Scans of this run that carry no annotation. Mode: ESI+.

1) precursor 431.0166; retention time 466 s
95.0275 24
104.9130 36
116.0513 40
117.9587 61
144.9380 40
158.9575 32
202.0174 32
218.1077 60
227.0807 20
233.2159 27
247.0875 30
279.0137 44
311.2921 35
312.1436 41
312.2859 100
357.2273 35
429.3248 50

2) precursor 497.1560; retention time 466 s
158.9616 43
167.8098 33
174.9169 35
183.0185 41
184.8892 31
236.0236 49
250.0497 27
260.2478 45
280.1718 42
283.7946 37
369.2230 43
436.1977 19
494.5565 45
494.8399 46
495.2561 32
495.2989 20
495.3427 100
495.5662 40

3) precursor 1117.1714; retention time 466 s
116.0537 37
172.1147 51
218.9200 8
246.0625 8
286.0336 18
288.0262 10
295.0421 8
360.0012 10
469.6712 8
471.1030 100
472.1054 42
473.0161 8
473.1007 46
474.1007 10
475.0938 8
477.2628 9
709.3448 8
745.5546 8

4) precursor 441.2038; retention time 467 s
137.0968 11
158.9626 93
182.0988 89
215.9117 11
235.9594 11
267.0991 100
311.2898 82
316.7174 41
317.2844 61
380.2238 98
408.2048 55
423.4459 11
434.3956 68
439.2499 93

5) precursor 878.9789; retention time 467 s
116.0529 23
117.0577 3
128.1464 10
172.1158 65
173.1185 8
226.9489 3
268.0264 6
286.0334 9
288.0277 4
395.1760 3
471.1043 100
472.1034 23
473.1034 46
474.1023 14
475.0988 5

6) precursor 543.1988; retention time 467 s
147.1146 55
179.1460 62
184.8893 53
185.8024 50
197.0779 62
200.8622 63
225.1177 82
268.8456 58
310.8372 53
364.8779 55
371.1701 58
432.2291 50
495.3318 93
535.9860 62
540.3964 100
540.8535 75
541.0896 55
541.3563 78

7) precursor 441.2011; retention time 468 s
129.0709 96
129.9202 100
208.1080 33
209.8660 31
220.0875 65
233.1461 55
254.0469 75
257.3089 86
352.1897 75
371.1740 57
380.3987 53
392.3145 39
438.2247 55
438.5039 59
439.2502 55
439.4922 84

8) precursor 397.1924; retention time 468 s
126.9654 73
140.0135 100
176.1986 27
184.8866 69
236.9236 78
279.1801 86
292.1027 20
309.2811 49
311.3216 88
312.1685 78
329.0518 73
346.1389 65
379.1614 18
395.2248 96

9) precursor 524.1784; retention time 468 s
130.9887 74
137.9698 95
172.1144 70
181.9459 77
184.8831 100
199.0975 60
220.0963 100
270.3226 65
283.2620 61
284.2745 72
320.8682 65
346.7798 51
385.1726 68
450.7623 63
507.5386 68
521.3608 79
521.5880 54
522.4611 74

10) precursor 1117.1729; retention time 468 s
116.0536 21
128.1433 37
128.9556 19
172.1145 53
173.1163 34
268.0238 16
286.0490 20
311.9259 15
369.1789 24
452.8644 18
471.1020 100
472.1045 45
473.1003 59
474.0902 43
475.1018 24
519.7760 16
742.8186 18
1039.0206 17

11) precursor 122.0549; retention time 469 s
106.0671 97
107.0725 100
108.0780 23
120.0808 45

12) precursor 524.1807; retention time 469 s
176.9709 43
184.8848 100
191.1110 43
197.9842 33
226.8860 46
271.3183 53
283.2586 47
283.2821 58
301.0759 34
354.2732 43
372.1754 37
385.1765 32
403.2022 61
438.2872 44
445.2816 34
445.3152 68
522.5593 47
522.6068 64

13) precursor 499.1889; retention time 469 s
105.0375 100
142.9776 92
158.9627 74
171.1028 88
173.1133 67
193.7920 84
198.8729 98
226.9579 92
229.1098 74
320.8504 76
330.0164 67
350.1719 90
365.3077 92
374.2325 63
398.1347 73
484.8675 90
496.0718 55
497.3068 78

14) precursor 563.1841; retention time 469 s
103.0480 41
117.8897 43
137.1318 62
139.0778 48
184.8893 100
229.8274 41
237.0802 48
281.2891 51
299.3155 52
315.1399 58
337.1081 43
346.7835 43
352.2495 46
392.2317 53
406.1529 42
415.1670 65
559.4135 47
561.3931 91

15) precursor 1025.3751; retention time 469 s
144.0051 35
226.9520 100
243.9349 34
264.9276 31
265.9555 30
304.9666 41
381.3173 34
397.8925 39
406.8873 33
410.0731 32
419.3138 30
442.9077 33
535.8293 31
544.7811 32
595.8439 33
665.5557 32
947.7978 32
1004.7105 39

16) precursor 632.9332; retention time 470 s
197.0722 35
247.1251 34
250.8781 31
280.2751 28
283.2719 36
298.9109 35
299.1479 34
310.8440 29
320.8644 32
339.2454 35
345.8018 30
359.1446 30
567.3841 32
589.3755 30
590.9614 29
599.4051 31
629.8967 37
631.4326 100

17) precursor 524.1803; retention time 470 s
115.1099 52
125.0985 56
173.1577 59
184.8877 100
197.1029 51
213.0174 65
213.9625 41
247.0312 51
252.8807 57
258.9491 40
305.1819 51
306.8287 51
357.1483 47
363.0741 43
371.1605 51
385.1789 46
504.4984 68
522.5888 84

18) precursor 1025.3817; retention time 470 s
172.1169 87
226.9518 80
243.9379 78
301.9017 69
373.1434 78
403.7136 96
418.1935 98
421.8972 83
448.0870 70
465.2048 78
541.7052 100
666.5855 72
685.4158 72
689.3083 72
704.0910 93
767.7263 69
912.2193 72
973.9052 74

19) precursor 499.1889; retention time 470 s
138.0679 59
150.9901 94
155.0523 75
158.9644 100
162.0615 59
173.1132 45
184.8850 51
226.9458 39
285.0298 59
286.0421 54
301.2139 46
339.7991 65
369.2093 42
381.3151 46
453.3009 65
478.9732 55
496.3330 44
497.3331 56

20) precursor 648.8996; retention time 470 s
132.9893 47
144.0838 44
158.9638 53
182.0827 52
184.9036 85
200.8790 73
213.0639 43
226.9518 56
227.2037 46
235.0614 49
243.9491 60
247.1345 47
359.1785 57
480.2634 48
518.4651 45
535.3220 100
536.3253 63
539.8446 55

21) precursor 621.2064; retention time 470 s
130.0041 87
141.1438 100
224.9444 71
226.9518 98
264.9307 91
268.8552 93
371.1546 76
407.7426 100
415.2884 69
493.4463 69
524.1955 82
579.3539 75
584.4093 98
585.3046 95
601.3411 87
617.4708 73
617.5994 69
617.8912 80

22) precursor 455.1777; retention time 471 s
159.1182 69
183.0778 100
184.8892 64
189.0173 76
237.0950 81
285.0298 62
337.1335 98
364.0532 83
372.1637 100
386.1808 43
388.2761 95
410.3469 81
452.5046 69

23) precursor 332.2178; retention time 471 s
116.9643 46
119.0898 29
140.1265 12
162.1400 43
178.0659 34
187.1095 48
215.1257 28
240.2753 100
260.1515 37
262.8841 14
271.1280 53
289.1473 38
292.0720 42
330.2079 34
330.3091 25

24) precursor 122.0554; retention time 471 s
99.0368 36
105.9285 38
106.0682 100
107.0767 72
108.0737 35
113.8469 15
120.0777 47

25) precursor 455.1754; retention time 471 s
184.8889 61
286.9749 100
287.0221 56
323.1819 92
351.1029 81
371.1617 100
372.2323 33
373.1621 92
387.2370 92
390.3058 100
421.2265 72
453.3596 31

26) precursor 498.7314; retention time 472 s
129.9881 94
148.9693 61
158.9680 100
174.1016 69
177.1374 80
184.8835 65
229.0913 94
269.1094 57
283.2915 59
316.2142 71
352.1105 63
357.1628 71
371.8138 78
375.2643 88
454.7082 57
466.1877 49
467.8091 61
493.2688 96

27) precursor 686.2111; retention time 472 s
138.0069 80
145.9675 100
184.8835 84
220.8732 71
226.9514 73
277.1017 89
295.0831 76
312.2944 80
371.1847 78
382.8240 80
430.2403 78
462.8589 75
482.8045 91
542.8445 75
643.0308 75
661.9526 95
678.5696 84
683.4435 96

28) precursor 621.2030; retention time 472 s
225.9332 64
226.9514 61
240.9532 63
261.0733 58
281.0616 75
296.1400 70
340.3565 63
346.8755 61
369.4077 61
424.4022 100
482.0876 61
485.8092 59
501.3376 61
596.4550 64
617.4414 61
618.4050 61
618.4416 63
619.4301 77

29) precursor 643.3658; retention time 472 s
105.9838 60
120.9714 61
137.0126 70
152.9990 89
173.0187 69
214.0117 70
236.0111 64
282.9701 64
284.2675 100
323.8621 64
352.2188 67
371.1626 69
391.3144 99
423.1935 70
471.1113 71
535.3907 73
560.3024 63
567.3439 64

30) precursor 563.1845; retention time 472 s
100.9853 41
156.9463 47
158.9699 59
170.0939 44
209.1050 71
226.9514 71
245.9997 51
282.2708 59
287.8488 43
296.9043 52
358.1528 48
364.4287 66
455.2346 42
463.7072 49
503.2914 46
503.3271 42
551.8124 43
561.3885 100

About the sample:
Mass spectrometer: maXis
Study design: Spectral library of NIH Natural Product Library compounds, each acquired as a single pure compound at 10 µM in methanol by LC-MS/MS. There is no biological comparison; the runs serve as reference spectra.
Sample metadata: run type: standard; method: Bruker maXis qTOF, positive ESI, C18 reversed phase LC-MS/MS
Project: NIH Natural Products Library
Repository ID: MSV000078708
